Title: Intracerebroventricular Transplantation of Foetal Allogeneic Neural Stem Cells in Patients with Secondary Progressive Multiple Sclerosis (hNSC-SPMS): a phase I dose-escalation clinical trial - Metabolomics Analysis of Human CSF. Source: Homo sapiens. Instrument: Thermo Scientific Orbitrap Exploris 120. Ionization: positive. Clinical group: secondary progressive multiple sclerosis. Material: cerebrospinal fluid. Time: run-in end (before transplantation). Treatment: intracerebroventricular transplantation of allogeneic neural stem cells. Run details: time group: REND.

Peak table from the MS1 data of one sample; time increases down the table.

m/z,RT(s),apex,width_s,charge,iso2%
422.8821,218,5.2e4,10,-,-
691.1749,219,1.3e5,4,1,39
732.2247,219,6.5e4,2,-,-
733.2252,219,5.5e4,2,1,-
704.1934,219,6.8e5,2,1,39
669.1564,219,3.9e5,2,1,36
945.2000,219,1.3e5,4,1,71
87.0918,219,1.2e5,1,-,-
777.1361,219,1.1e5,2,1,49
769.1149,219,5.5e4,2,-,-
432.9181,219,5.0e4,11,-,-
770.1155,219,4.6e4,2,1,-
124.0870,219,3.3e5,2,-,-
83.0605,219,2.5e5,1,-,-
688.1618,219,1.7e5,2,1,39
483.1336,219,5.4e4,2,-,-
693.1175,220,3.3e5,2,1,43
103.9556,220,5.1e4,19,-,-
762.1809,221,3.0e5,3,1,54
767.1365,221,2.0e5,3,1,46
835.1242,221,6.7e4,2,1,45
689.4823,221,8.5e4,2,-,-
404.3501,221,5.4e4,2,-,-
538.1626,221,5.3e4,2,-,-
761.1037,221,4.6e4,2,1,-
310.3105,221,4.4e5,2,1,-
536.1660,221,1.9e5,5,-,-
745.1533,221,1.0e5,3,1,46
107.0606,221,7.8e4,1,-,-
112.0181,221,6.8e4,2,-,-
176.1056,221,6.6e4,1,-,-
166.0975,221,6.0e4,1,-,-
108.0684,221,5.5e4,2,-,-
124.0870,221,6.4e5,1,-,-
113.0711,221,5.1e5,2,-,-
82.0526,221,8.2e4,2,-,-
217.1047,221,7.6e4,21,-,-
100.0759,221,5.6e4,2,-,-
118.1228,221,5.5e4,10,-,-
127.0867,221,4.9e4,9,-,-
780.1933,222,5.5e5,2,-,-
808.2249,222,9.9e4,1,1,-
727.1442,222,7.3e4,2,-,-
543.1181,222,5.6e4,3,-,-
170.0964,222,8.6e4,19,-,-
542.1215,222,5.7e4,3,-,-
859.1276,222,4.5e4,3,-,-
889.2325,222,1.4e5,6,-,-
319.2995,222,8.5e4,2,-,-
83.0605,223,7.1e5,1,-,-
124.0870,223,4.0e5,1,-,-
645.4546,223,1.9e5,2,1,-
101.0712,223,1.6e5,2,-,-
891.2338,223,1.3e5,3,-,-
791.2474,223,9.6e4,2,-,-
765.1592,223,1.9e5,4,-,-
446.1196,223,5.3e5,3,-,-
725.1629,223,4.2e5,4,1,47
389.1119,223,4.1e5,4,1,22
447.1167,223,3.1e5,3,1,-
535.1705,223,2.6e5,3,-,-
808.1683,223,1.8e5,4,-,-
149.0449,223,1.7e5,3,-,-
920.1608,223,1.5e5,4,-,-
359.0285,223,1.4e5,5,-,-
382.0446,223,1.3e5,4,-,-
298.0820,223,1.2e5,4,-,-
521.1181,223,1.0e5,2,-,-
301.0586,223,9.8e4,4,-,-
355.0701,224,7.2e5,4,1,-
372.1003,224,6.5e5,2,-,-
503.1080,224,5.1e5,3,1,24
851.1717,224,4.2e5,3,1,-
601.4290,224,3.4e5,2,1,-
167.0554,224,1.8e5,3,-,-
537.1495,224,6.8e4,4,-,-
297.0825,224,8.3e5,3,-,-
223.0637,224,7.9e5,4,1,18
373.0981,224,5.3e5,3,1,-
850.1747,224,4.6e5,4,-,-
429.0889,224,3.9e5,3,1,-
807.2620,224,3.7e5,5,-,-
248.0590,224,3.6e5,4,-,-
308.0256,224,2.7e5,2,-,-
281.0513,224,1.5e5,4,-,-
751.1429,224,1.3e5,4,-,-
415.0369,224,9.1e4,4,-,-
373.0806,224,9.1e4,5,-,-
300.0611,224,8.8e4,5,-,-
190.0714,224,7.3e4,2,-,-
195.4222,224,5.6e4,3,-,-
299.0618,224,3.7e5,4,-,-
766.1654,224,3.5e5,4,1,38
322.0778,224,2.4e5,4,-,-
79.0291,224,1.1e5,7,-,-
188.0921,224,5.2e4,3,-,-
917.1643,224,6.0e5,4,1,51
890.2340,224,1.7e5,5,-,-
299.0792,224,1.1e5,3,-,-
849.1756,225,6.5e5,4,-,-
357.0670,225,1.8e5,4,-,-
853.1715,225,1.2e5,2,-,-
790.2467,225,1.2e5,4,-,-
714.1425,225,8.9e4,1,-,-
557.4026,225,6.5e5,2,1,-
871.1584,225,1.4e5,4,-,-
921.1625,225,9.6e4,4,-,-
704.1925,225,7.1e5,2,1,49
669.1568,225,4.4e5,2,1,42
892.2319,225,8.1e4,6,-,-
110.0202,225,7.7e5,1,-,-
780.1932,225,3.2e5,2,-,-
808.2617,225,1.9e5,4,-,-
261.1309,225,1.1e5,8,-,-
67.0416,225,9.1e4,2,-,-
745.1534,225,7.2e4,3,-,-
88.0759,225,5.7e4,4,-,-
513.3765,226,7.8e5,2,1,-
113.0711,226,4.0e5,3,-,-
174.1277,226,1.4e5,27,-,-
637.1457,226,1.9e5,3,-,-
135.0029,226,1.5e5,2,-,-
270.9777,226,1.4e5,2,-,-
320.8638,226,1.4e5,1,-,-
326.8767,226,1.2e5,1,-,-
367.2457,226,9.2e4,2,-,-
252.8763,226,8.5e4,2,-,-
656.2264,226,8.2e4,1,-,-
611.1835,226,8.1e4,1,-,-
953.3031,226,6.6e4,1,1,-
307.1879,226,5.3e4,2,-,-
536.1655,227,2.6e5,3,1,22
105.0425,227,1.8e5,3,-,-
411.0937,227,1.7e5,3,-,-
353.2663,227,1.3e5,3,-,-
87.0918,227,9.4e4,2,-,-
819.2568,227,6.1e4,2,-,-
474.9401,227,5.1e4,1,-,-
194.1160,227,5.0e4,1,-,-
216.9227,227,7.8e5,2,-,-
469.3501,227,5.7e5,2,1,-
707.1697,227,5.1e5,3,1,36
488.8726,227,4.9e5,1,-,-
420.8851,227,4.8e5,2,-,-
352.8977,227,4.3e5,2,-,-
556.8602,227,3.7e5,2,-,-
692.8346,227,3.2e5,1,-,-
218.9197,227,2.9e5,2,-,-
624.8477,227,2.7e5,1,-,-
760.8232,227,2.5e5,1,-,-
541.1214,227,2.4e5,3,1,-
859.8333,227,2.2e5,1,-,-
828.8110,227,1.8e5,1,-,-
812.8391,227,1.6e5,1,-,-
422.8823,227,1.6e5,1,-,-
901.8115,227,1.3e5,1,-,-
558.8570,227,1.2e5,1,-,-
217.1046,227,1.2e5,3,-,-
284.9100,227,1.1e5,1,-,-
598.8489,227,1.1e5,1,-,-
354.8946,227,1.1e5,1,-,-
383.2042,227,9.1e4,3,-,-
365.1937,227,8.3e4,1,-,-
626.8448,227,7.4e4,1,-,-
615.1399,227,7.2e4,3,-,-
319.2245,227,6.3e4,2,-,-
296.9432,227,6.1e4,1,-,-
291.1931,227,5.9e4,3,-,-
92.9810,227,5.6e4,2,-,-
744.8526,227,4.3e5,2,-,-
676.8644,227,4.0e5,2,-,-
940.8202,227,3.3e5,1,-,-
804.8447,227,3.3e5,1,-,-
872.8319,227,2.8e5,1,-,-
974.8145,227,2.7e5,1,-,-
736.8578,227,2.7e5,2,-,-
825.8396,227,2.1e5,1,-,-
948.8144,227,1.9e5,2,-,-
927.8190,227,1.6e5,1,-,-
791.8461,227,1.5e5,1,-,-
961.8144,227,1.3e5,1,-,-
610.1846,227,1.2e5,2,-,-
80.9479,227,1.2e5,1,-,-
490.8694,227,1.1e5,1,-,-
873.3352,227,1.1e5,1,-,-
757.8509,227,1.1e5,2,-,-
480.1574,227,9.0e4,2,-,-
566.1761,227,8.9e4,1,-,-
839.3408,227,8.3e4,2,-,-
723.8585,227,8.2e4,1,-,-
854.8255,227,8.1e4,2,-,-
527.3920,227,7.1e4,1,-,-
638.1456,227,6.7e4,2,-,-
267.9780,227,5.2e4,2,-,-
305.1571,227,4.6e4,2,-,-
628.1952,227,6.8e5,8,1,-
124.0870,227,4.4e5,2,-,-
88.1122,227,3.5e5,2,-,-
880.8262,227,3.0e5,2,-,-
84.0809,227,2.6e5,4,-,-
